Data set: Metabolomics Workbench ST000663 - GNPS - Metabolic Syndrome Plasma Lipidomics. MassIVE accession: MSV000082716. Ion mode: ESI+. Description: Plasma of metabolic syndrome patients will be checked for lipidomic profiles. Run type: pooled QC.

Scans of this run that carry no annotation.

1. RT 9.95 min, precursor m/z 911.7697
| m/z | rel. int. |
|---|---|
| 899.7117 | 100 |
| 911.7833 | 70 |
| 894.7490 | 52 |
| 894.6935 | 26 |
| 894.6463 | 12 |
| 619.4813 | 11 |
| 633.4614 | 10 |
| 603.5103 | 10 |
| 908.8629 | 9 |
| 824.6688 | 9 |
| 619.4503 | 8 |
| 432.0828 | 6 |
| 899.6662 | 6 |
| 566.2230 | 5 |
| 894.7259 | 5 |
| 343.0158 | 4 |
| 281.0604 | 3 |

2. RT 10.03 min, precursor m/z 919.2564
| m/z | rel. int. |
|---|---|
| 573.4853 | 100 |
| 901.7178 | 80 |
| 599.4974 | 68 |
| 597.4871 | 62 |
| 919.2489 | 61 |
| 645.4803 | 50 |
| 623.4951 | 38 |
| 355.0714 | 33 |
| 357.0655 | 31 |
| 356.0708 | 30 |
| 647.4960 | 30 |
| 605.5403 | 26 |
| 371.0967 | 26 |
| 603.5399 | 25 |
| 313.2703 | 24 |
| 372.0993 | 24 |
| 619.5278 | 21 |
| 606.5452 | 20 |
| 645.5331 | 20 |
| 373.0963 | 18 |
| 429.0896 | 18 |
| 571.4669 | 17 |
| 339.2851 | 16 |
| 283.0446 | 15 |
| 358.0715 | 14 |
| 621.4882 | 14 |
| 448.1148 | 14 |
| 203.1791 | 14 |

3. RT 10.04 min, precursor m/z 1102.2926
| m/z | rel. int. |
|---|---|
| 1102.2988 | 100 |
| 371.1001 | 44 |
| 355.0685 | 43 |
| 445.1181 | 22 |
| 429.0880 | 17 |
| 372.0986 | 15 |
| 599.4978 | 10 |
| 341.0201 | 10 |
| 281.0479 | 9 |
| 356.0679 | 9 |
| 519.1340 | 8 |
| 446.1097 | 7 |
| 430.0916 | 7 |
| 223.0632 | 6 |
| 357.0685 | 6 |
| 601.5220 | 5 |
| 297.0773 | 5 |
| 373.1029 | 4 |
| 503.1051 | 4 |
| 520.1416 | 4 |
| 623.4986 | 4 |
| 282.0518 | 3 |
| 299.0609 | 3 |
| 447.1187 | 3 |
| 221.0848 | 3 |
| 593.1497 | 3 |
| 184.0716 | 3 |
| 267.0023 | 3 |

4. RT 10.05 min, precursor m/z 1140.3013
| m/z | rel. int. |
|---|---|
| 1140.3033 | 100 |
| 371.0994 | 28 |
| 355.0670 | 23 |
| 445.1139 | 14 |
| 372.0999 | 13 |
| 429.0856 | 12 |
| 356.0705 | 10 |
| 446.1180 | 9 |
| 373.0988 | 7 |
| 357.0641 | 7 |
| 430.0864 | 6 |
| 447.1184 | 6 |
| 281.0509 | 6 |
| 341.0151 | 5 |
| 223.0592 | 4 |
| 431.0865 | 4 |
| 1052.9166 | 3 |
| 297.0816 | 3 |
| 299.0618 | 3 |
| 503.1021 | 2 |
| 342.0186 | 2 |
| 267.0003 | 2 |
| 504.1073 | 2 |
| 283.0504 | 2 |
| 448.1050 | 2 |
| 415.0333 | 2 |
| 282.0511 | 2 |
| 520.1429 | 2 |

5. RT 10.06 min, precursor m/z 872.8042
| m/z | rel. int. |
|---|---|
| 575.4936 | 100 |
| 855.7319 | 85 |
| 574.4899 | 85 |
| 599.4947 | 58 |
| 577.5076 | 54 |
| 601.5077 | 50 |
| 576.5040 | 49 |
| 600.5049 | 41 |
| 598.4886 | 40 |
| 573.4827 | 39 |
| 572.4736 | 15 |
| 837.7173 | 12 |
| 597.4829 | 10 |
| 603.5241 | 8 |
| 602.5193 | 7 |
| 571.4688 | 5 |
| 261.2206 | 4 |
| 854.7262 | 4 |
| 263.2348 | 4 |
| 869.9465 | 3 |
| 262.2258 | 3 |
| 264.2402 | 3 |
| 338.2775 | 2 |
| 337.2730 | 2 |
| 627.5225 | 2 |
| 318.2521 | 2 |
| 548.4733 | 2 |
| 243.2105 | 2 |

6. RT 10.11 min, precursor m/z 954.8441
| m/z | rel. int. |
|---|---|
| 355.0695 | 100 |
| 371.1003 | 80 |
| 356.0701 | 55 |
| 357.0667 | 49 |
| 372.1022 | 45 |
| 281.0493 | 39 |
| 373.0997 | 38 |
| 429.0891 | 37 |
| 445.1198 | 34 |
| 341.0186 | 31 |
| 446.1194 | 30 |
| 431.0857 | 28 |
| 430.0883 | 25 |
| 447.1159 | 20 |
| 266.9990 | 16 |
| 342.0177 | 15 |
| 358.0655 | 15 |
| 282.0525 | 14 |
| 223.0630 | 14 |
| 343.0161 | 13 |
| 297.0837 | 12 |
| 299.0681 | 12 |
| 374.1007 | 12 |
| 283.0489 | 11 |
| 448.1183 | 10 |
| 432.0852 | 9 |
| 505.1039 | 9 |
| 102.1285 | 8 |

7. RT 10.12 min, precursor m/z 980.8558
| m/z | rel. int. |
|---|---|
| 980.8561 | 100 |
| 102.1288 | 39 |
| 963.7229 | 36 |
| 655.4835 | 5 |
| 503.1049 | 2 |
| 291.2253 | 1 |
| 945.8076 | 1 |
| 700.4620 | 1 |
| 341.0199 | 1 |
| 429.0849 | 1 |
| 355.0672 | 1 |
| 920.6831 | 1 |
| 281.0552 | 1 |
| 430.3822 | 1 |
| 601.5139 | 1 |
| 969.5183 | 1 |
| 927.7733 | 1 |
| 400.9921 | 1 |
| 60.0812 | 1 |
| 794.7218 | 1 |
| 598.4803 | 1 |

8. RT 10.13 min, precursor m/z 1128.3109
| m/z | rel. int. |
|---|---|
| 1128.3077 | 100 |
| 429.0883 | 29 |
| 355.0701 | 26 |
| 503.1071 | 14 |
| 1111.2849 | 12 |
| 281.0518 | 10 |
| 221.0850 | 9 |
| 341.0186 | 6 |
| 295.1035 | 5 |
| 577.1246 | 5 |
| 369.1224 | 4 |
| 415.0356 | 4 |
| 299.0620 | 3 |
| 651.1425 | 3 |
| 1124.6737 | 3 |
| 1095.2533 | 2 |
| 489.0550 | 2 |
| 207.0324 | 1 |
| 359.0282 | 1 |
| 239.0956 | 1 |
| 873.1971 | 1 |
| 225.0434 | 1 |
| 400.9841 | 1 |
| 266.9995 | 1 |
| 147.0660 | 1 |
| 149.0448 | 1 |

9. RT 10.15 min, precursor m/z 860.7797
| m/z | rel. int. |
|---|---|
| 562.4876 | 100 |
| 563.4940 | 86 |
| 601.5095 | 80 |
| 843.7298 | 69 |
| 600.5031 | 51 |
| 561.4783 | 51 |
| 575.4939 | 45 |
| 587.4957 | 27 |
| 547.4681 | 27 |
| 603.5256 | 24 |
| 564.5024 | 23 |
| 565.5094 | 21 |
| 521.4535 | 21 |
| 549.4865 | 20 |
| 523.4628 | 18 |
| 577.5195 | 16 |
| 588.5078 | 16 |
| 586.4889 | 16 |
| 589.5115 | 16 |
| 599.5018 | 13 |
| 602.5179 | 13 |
| 560.4730 | 12 |
| 574.4944 | 10 |
| 573.4818 | 9 |
| 263.2320 | 7 |
| 576.5005 | 7 |
| 759.5889 | 6 |
| 560.4549 | 6 |

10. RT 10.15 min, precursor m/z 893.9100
| m/z | rel. int. |
|---|---|
| 578.5300 | 100 |
| 579.5215 | 93 |
| 88.1137 | 85 |
| 858.7159 | 76 |
| 876.7608 | 45 |
| 606.5331 | 43 |
| 876.7326 | 39 |
| 89.1179 | 34 |
| 604.5283 | 32 |
| 577.5206 | 32 |
| 605.5405 | 31 |
| 828.6508 | 28 |
| 828.7001 | 25 |
| 825.7045 | 25 |
| 605.5249 | 22 |
| 577.4886 | 21 |
| 806.5583 | 19 |
| 580.5458 | 16 |
| 876.6950 | 13 |
| 324.1005 | 12 |
| 606.5535 | 11 |
| 858.7386 | 10 |
| 323.1008 | 8 |
| 116.1409 | 7 |

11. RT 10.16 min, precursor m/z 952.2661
| m/z | rel. int. |
|---|---|
| 952.2718 | 100 |
| 355.0673 | 78 |
| 371.1003 | 69 |
| 601.5114 | 64 |
| 445.1179 | 30 |
| 429.0852 | 21 |
| 341.0148 | 19 |
| 647.4983 | 19 |
| 649.5077 | 17 |
| 281.0505 | 14 |
| 669.4836 | 12 |
| 519.1331 | 11 |
| 285.0125 | 10 |
| 359.0348 | 9 |
| 625.5134 | 9 |
| 223.0665 | 8 |
| 269.2252 | 7 |
| 297.0800 | 7 |
| 299.0602 | 7 |
| 934.8242 | 6 |
| 268.9844 | 6 |
| 625.5363 | 6 |
| 673.5228 | 5 |
| 623.4855 | 5 |
| 575.4893 | 5 |
| 934.7604 | 5 |
| 916.8408 | 5 |
| 503.0844 | 5 |

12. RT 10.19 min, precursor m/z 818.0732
| m/z | rel. int. |
|---|---|
| 800.7858 | 100 |
| 518.5390 | 64 |
| 518.5123 | 32 |
| 252.2691 | 25 |
| 184.0740 | 5 |

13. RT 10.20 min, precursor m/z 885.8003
| m/z | rel. int. |
|---|---|
| 588.5023 | 100 |
| 868.7408 | 58 |
| 600.5046 | 56 |
| 587.4988 | 45 |
| 590.5219 | 39 |
| 586.4933 | 32 |
| 599.5014 | 26 |
| 589.5157 | 23 |
| 598.4875 | 22 |
| 602.5161 | 17 |
| 597.4889 | 12 |
| 585.4814 | 11 |
| 867.8397 | 11 |
| 604.5314 | 8 |
| 562.4872 | 8 |
| 601.5113 | 6 |
| 564.5034 | 6 |
| 626.5086 | 5 |
| 850.7197 | 5 |
| 603.5276 | 5 |
| 575.5110 | 5 |
| 868.7986 | 4 |
| 618.5447 | 4 |
| 850.7425 | 3 |
| 561.4885 | 3 |
| 614.5181 | 3 |
| 263.2357 | 3 |
| 882.9789 | 3 |

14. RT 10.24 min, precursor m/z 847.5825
| m/z | rel. int. |
|---|---|
| 574.4878 | 100 |
| 550.4882 | 100 |
| 576.5040 | 79 |
| 549.4844 | 79 |
| 573.4848 | 68 |
| 575.4988 | 54 |
| 548.4716 | 47 |
| 602.5207 | 43 |
| 547.4684 | 38 |
| 830.7260 | 26 |
| 601.5144 | 26 |
| 552.5023 | 13 |
| 551.4973 | 9 |
| 578.5189 | 8 |
| 577.5146 | 5 |
| 812.7138 | 5 |
| 829.7219 | 5 |
| 263.2362 | 4 |
| 604.5358 | 4 |
| 845.0318 | 4 |
| 313.2710 | 4 |
| 603.5345 | 3 |
| 245.2251 | 2 |
| 264.2396 | 2 |

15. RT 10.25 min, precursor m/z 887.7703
| m/z | rel. int. |
|---|---|
| 887.7721 | 100 |
| 786.5905 | 14 |
| 877.7381 | 13 |
| 590.5167 | 7 |
| 877.7073 | 7 |
| 870.7584 | 6 |
| 588.4813 | 5 |
| 576.5033 | 5 |
| 59.0631 | 4 |
| 877.6758 | 4 |
| 870.7299 | 4 |
| 614.5020 | 4 |
| 577.4951 | 4 |
| 869.8258 | 4 |
| 588.5180 | 3 |
| 577.5324 | 3 |
| 877.7795 | 3 |
| 601.5062 | 2 |
| 184.0708 | 2 |
| 599.4950 | 2 |
| 605.6044 | 1 |
| 592.5196 | 1 |
| 589.5140 | 1 |
| 565.4993 | 1 |
| 259.2492 | 1 |

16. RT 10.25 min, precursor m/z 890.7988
| m/z | rel. int. |
|---|---|
| 579.5321 | 100 |
| 577.5187 | 38 |
| 873.7504 | 24 |
| 575.4897 | 10 |
| 603.5285 | 10 |
| 589.4814 | 9 |
| 88.1148 | 9 |
| 549.4731 | 8 |
| 264.2618 | 5 |
| 617.5074 | 5 |
| 855.7413 | 4 |
| 341.3059 | 3 |
| 586.5819 | 3 |
| 586.6118 | 3 |
| 873.8012 | 2 |
| 603.5497 | 2 |
| 590.4858 | 2 |
| 855.7188 | 1 |

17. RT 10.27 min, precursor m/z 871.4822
| m/z | rel. int. |
|---|---|
| 575.5049 | 100 |
| 599.4996 | 55 |
| 855.7430 | 47 |
| 573.4951 | 45 |
| 601.5123 | 42 |
| 577.5275 | 26 |
| 855.7308 | 11 |
| 603.5296 | 9 |
| 524.4873 | 9 |
| 285.2165 | 9 |
| 261.2199 | 8 |
| 576.5056 | 6 |
| 121.0938 | 6 |
| 233.1898 | 4 |
| 837.7178 | 4 |
| 572.4818 | 3 |
| 547.4952 | 3 |

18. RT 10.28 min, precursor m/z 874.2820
| m/z | rel. int. |
|---|---|
| 576.5042 | 100 |
| 600.5045 | 74 |
| 575.5014 | 53 |
| 856.7427 | 37 |
| 599.5010 | 33 |
| 574.4892 | 27 |
| 578.5199 | 19 |
| 602.5198 | 17 |
| 573.4854 | 14 |
| 577.5170 | 10 |
| 601.5155 | 8 |
| 838.7323 | 5 |
| 263.2369 | 3 |
| 261.2212 | 2 |
| 313.2736 | 2 |
| 870.9658 | 2 |
| 264.2394 | 2 |
| 337.2723 | 2 |
| 604.5363 | 1 |
| 245.2254 | 1 |
| 339.2886 | 1 |
| 239.2368 | 1 |
| 314.2759 | 1 |

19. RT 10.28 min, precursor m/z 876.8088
| m/z | rel. int. |
|---|---|
| 577.5038 | 100 |
| 578.5123 | 92 |
| 602.5118 | 72 |
| 576.5011 | 65 |
| 579.5141 | 58 |
| 859.7542 | 54 |
| 603.5175 | 49 |
| 601.5129 | 41 |
| 575.4929 | 35 |
| 600.5020 | 28 |
| 604.5230 | 19 |
| 580.5265 | 17 |
| 858.7497 | 12 |
| 581.5309 | 10 |
| 574.4836 | 10 |
| 841.7441 | 9 |
| 599.5114 | 8 |
| 605.5218 | 7 |
| 605.5472 | 6 |
| 573.4869 | 5 |
| 264.2379 | 5 |
| 263.2351 | 4 |
| 873.9327 | 4 |
| 313.2765 | 4 |
| 576.6513 | 4 |
| 315.2784 | 3 |
| 339.2834 | 3 |
| 600.4621 | 3 |

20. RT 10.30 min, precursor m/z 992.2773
| m/z | rel. int. |
|---|---|
| 992.2722 | 100 |
| 357.0622 | 50 |
| 371.0961 | 36 |
| 355.0701 | 33 |
| 373.0950 | 25 |
| 372.1024 | 18 |
| 429.0851 | 17 |
| 430.0782 | 16 |
| 356.0657 | 15 |
| 283.0599 | 14 |
| 432.0919 | 13 |
| 445.1171 | 12 |
| 431.0903 | 11 |
| 281.0583 | 9 |
| 449.1131 | 8 |
| 447.1220 | 8 |
| 520.1539 | 7 |
| 503.1085 | 7 |
| 297.0857 | 7 |
| 448.1253 | 6 |
| 266.9997 | 6 |
| 299.0642 | 5 |
| 343.0186 | 5 |
| 356.0833 | 4 |
| 341.9256 | 4 |
| 504.1052 | 3 |
| 223.0640 | 3 |
| 103.1340 | 3 |

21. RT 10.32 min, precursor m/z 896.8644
| m/z | rel. int. |
|---|---|
| 551.5013 | 100 |
| 623.4992 | 46 |
| 879.7380 | 15 |
| 575.5025 | 9 |
| 577.5148 | 6 |
| 313.2719 | 6 |
| 311.2361 | 5 |
| 599.5005 | 5 |
| 549.4833 | 3 |
| 597.4852 | 3 |
| 293.2232 | 3 |
| 239.2365 | 2 |
| 651.5289 | 1 |
| 625.5149 | 1 |

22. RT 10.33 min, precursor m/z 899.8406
| m/z | rel. int. |
|---|---|
| 602.5197 | 100 |
| 600.5049 | 92 |
| 882.7592 | 74 |
| 601.5168 | 59 |
| 599.5015 | 53 |
| 604.5359 | 42 |
| 626.5206 | 23 |
| 603.5334 | 21 |
| 576.5048 | 19 |
| 575.5018 | 11 |
| 864.7504 | 11 |
| 625.5161 | 11 |
| 598.4886 | 6 |
| 578.5203 | 6 |
| 896.8878 | 5 |
| 628.5363 | 5 |
| 339.2892 | 4 |
| 261.2209 | 4 |
| 577.5172 | 3 |
| 263.2362 | 3 |
| 597.4844 | 3 |
| 340.2926 | 3 |
| 550.4884 | 3 |
| 265.2519 | 2 |
| 337.2738 | 2 |
| 627.5318 | 2 |
| 881.7604 | 2 |
| 574.4887 | 2 |

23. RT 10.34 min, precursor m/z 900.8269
| m/z | rel. int. |
|---|---|
| 601.5102 | 100 |
| 603.5245 | 94 |
| 883.7620 | 85 |
| 602.5200 | 79 |
| 600.5048 | 72 |
| 605.5385 | 36 |
| 604.5364 | 33 |
| 599.4984 | 29 |
| 627.5237 | 24 |
| 576.5036 | 18 |
| 577.5087 | 17 |
| 626.5199 | 17 |
| 865.7515 | 11 |
| 575.5000 | 8 |
| 578.5207 | 8 |
| 579.5223 | 7 |
| 598.4886 | 5 |
| 625.5151 | 5 |
| 897.8954 | 5 |
| 882.7569 | 4 |
| 339.2879 | 4 |
| 629.5386 | 4 |
| 340.2917 | 4 |
| 628.5338 | 3 |
| 261.2213 | 3 |
| 263.2343 | 3 |
| 551.4926 | 2 |
| 550.4894 | 2 |

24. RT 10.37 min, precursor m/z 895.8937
| m/z | rel. int. |
|---|---|
| 587.5094 | 100 |
| 88.1120 | 83 |
| 578.5108 | 78 |
| 575.4981 | 62 |
| 563.4881 | 51 |
| 89.1160 | 43 |
| 577.5098 | 43 |
| 601.5092 | 33 |
| 563.5073 | 32 |
| 561.4931 | 32 |
| 895.8807 | 27 |
| 878.7251 | 26 |
| 830.6599 | 19 |
| 808.5618 | 19 |
| 561.4677 | 16 |
| 116.1420 | 12 |
| 641.4595 | 11 |
| 607.5514 | 11 |
| 601.4824 | 11 |
| 589.5317 | 11 |
| 579.5172 | 11 |
| 860.6930 | 7 |
| 808.5911 | 6 |
| 135.1140 | 3 |

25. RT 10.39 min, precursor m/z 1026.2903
| m/z | rel. int. |
|---|---|
| 1026.2911 | 100 |
| 355.0682 | 59 |
| 371.0992 | 53 |
| 445.1205 | 27 |
| 429.0854 | 21 |
| 281.0497 | 21 |
| 341.0167 | 10 |
| 853.7408 | 8 |
| 297.0831 | 8 |
| 266.9937 | 7 |
| 415.0301 | 6 |
| 503.0992 | 6 |
| 519.1407 | 6 |
| 875.7884 | 5 |
| 195.0355 | 5 |
| 359.0256 | 4 |
| 680.5856 | 4 |
| 223.0601 | 3 |
| 102.1281 | 3 |
| 116.1482 | 3 |
| 221.0928 | 2 |
| 415.0599 | 2 |
| 207.0308 | 2 |
| 299.0650 | 2 |
| 88.1147 | 2 |
| 268.9830 | 2 |
| 429.0597 | 2 |
| 225.0376 | 2 |

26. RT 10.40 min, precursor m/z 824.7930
| m/z | rel. int. |
|---|---|
| 551.4916 | 100 |
| 550.4874 | 89 |
| 579.5222 | 54 |
| 524.4733 | 54 |
| 525.4753 | 47 |
| 578.5214 | 38 |
| 549.4845 | 25 |
| 553.5089 | 21 |
| 552.5051 | 21 |
| 523.4674 | 19 |
| 577.5187 | 10 |
| 807.7199 | 5 |
| 522.4564 | 5 |
| 521.4591 | 2 |
| 606.5495 | 2 |
| 240.2415 | 2 |
| 239.2398 | 2 |
| 607.5595 | 2 |
| 581.5384 | 1 |

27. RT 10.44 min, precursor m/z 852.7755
| m/z | rel. int. |
|---|---|
| 852.7779 | 100 |
| 578.5119 | 30 |
| 579.5203 | 24 |
| 577.5094 | 23 |
| 552.4984 | 18 |
| 554.5071 | 15 |
| 553.5055 | 13 |
| 580.5247 | 11 |
| 581.5367 | 9 |
| 551.4913 | 8 |
| 576.4922 | 6 |
| 555.5164 | 6 |
| 550.4827 | 5 |
| 579.5583 | 4 |
| 606.5441 | 3 |
| 576.5234 | 3 |
| 575.4952 | 3 |
| 549.4835 | 2 |
| 850.0525 | 2 |
| 555.5432 | 2 |
| 554.5424 | 2 |
| 553.4744 | 2 |
| 555.5283 | 1 |
| 552.5214 | 1 |
| 239.2368 | 1 |

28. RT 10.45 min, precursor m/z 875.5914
| m/z | rel. int. |
|---|---|
| 602.5196 | 100 |
| 601.5164 | 99 |
| 575.5008 | 97 |
| 576.5041 | 93 |
| 577.5153 | 88 |
| 578.5186 | 86 |
| 858.7589 | 26 |
| 604.5349 | 15 |
| 603.5320 | 10 |
| 263.2367 | 5 |
| 857.7573 | 5 |
| 872.9697 | 4 |
| 840.7449 | 4 |
| 265.2514 | 3 |
| 313.2728 | 3 |
| 339.2873 | 2 |
| 239.2359 | 2 |
| 264.2395 | 2 |
| 245.2256 | 2 |
| 266.2546 | 2 |
| 574.4904 | 1 |
| 319.2616 | 1 |
| 600.5954 | 1 |
| 314.2760 | 1 |
| 340.2905 | 1 |
| 247.2421 | 1 |

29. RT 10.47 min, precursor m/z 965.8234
| m/z | rel. int. |
|---|---|
| 965.8205 | 100 |
| 880.7433 | 38 |
| 880.7221 | 25 |
| 59.0623 | 22 |
| 601.5193 | 16 |
| 921.7281 | 15 |
| 603.5340 | 13 |
| 905.7664 | 13 |
| 905.7241 | 12 |
| 577.5352 | 12 |
| 649.5238 | 11 |
| 948.8261 | 9 |
| 907.7556 | 9 |
| 603.5536 | 8 |
| 445.3712 | 6 |
| 948.7829 | 6 |
| 921.6853 | 4 |
| 878.7005 | 4 |
| 921.6574 | 2 |
| 883.7427 | 2 |
| 327.2192 | 1 |

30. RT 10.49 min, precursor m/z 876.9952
| m/z | rel. int. |
|---|---|
| 603.5247 | 100 |
| 577.5101 | 99 |
| 602.5214 | 83 |
| 576.5055 | 80 |
| 579.5238 | 79 |
| 578.5204 | 76 |
| 575.5015 | 30 |
| 859.7640 | 27 |
| 601.5181 | 25 |
| 605.5399 | 11 |
| 604.5382 | 9 |
| 873.9657 | 5 |
| 841.7521 | 5 |
| 263.2362 | 3 |
| 264.2401 | 3 |
| 265.2506 | 2 |
| 574.4904 | 2 |
| 313.2737 | 2 |
| 339.2889 | 2 |
| 340.2934 | 2 |
| 266.2557 | 2 |
| 314.2769 | 2 |
| 239.2362 | 1 |
| 245.2251 | 1 |
| 552.5046 | 1 |
